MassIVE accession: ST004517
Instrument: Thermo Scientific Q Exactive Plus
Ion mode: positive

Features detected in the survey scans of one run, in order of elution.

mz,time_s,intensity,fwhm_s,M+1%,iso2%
330.9304,41,8.9e5,2,-,-
311.9714,41,7.5e5,3,-,-
221.1491,41,7.5e5,4,-,-
104.0489,41,7.4e5,3,-,-
106.0038,41,7.1e5,4,-,-
240.9525,41,7.1e5,3,-,-
498.9058,41,6.7e5,3,-,-
267.9280,41,6.4e5,2,-,-
107.0006,41,6.3e5,4,-,-
162.0070,41,6.3e5,2,-,-
97.4237,41,6.2e5,4,-,-
306.9561,41,5.8e5,2,-,-
194.9746,41,5.6e5,4,-,-
120.0322,41,5.6e5,2,-,-
223.1234,41,5.6e5,4,-,-
281.1701,41,5.2e5,4,-,-
304.9593,41,5.0e5,3,-,-
281.9431,41,4.8e5,3,-,-
283.9399,41,4.6e5,3,-,-
196.6046,41,4.2e6,3,-,-
129.5759,41,3.4e6,3,-,-
131.1288,41,2.7e6,3,-,-
204.1339,41,1.5e6,3,-,-
145.1696,41,1.4e6,4,-,-
114.1023,41,1.2e6,4,-,-
276.1913,41,1.0e6,4,-,-
190.9788,41,1.0e6,5,-,-
98.0962,41,7.8e5,4,-,-
97.0282,41,7.7e5,4,-,-
234.1808,41,6.0e5,4,-,-
192.9758,41,6.0e5,5,-,-
227.1073,42,4.1e6,3,-,-
262.1393,42,3.6e6,2,-,-
351.1754,42,3.6e6,2,-,-
218.1020,42,3.5e6,2,-,-
148.1096,42,3.3e6,2,-,-
186.0813,42,3.2e6,2,-,-
161.1282,42,2.3e6,3,-,-
187.5994,42,2.2e6,3,-,-
145.0969,42,2.0e6,2,-,-
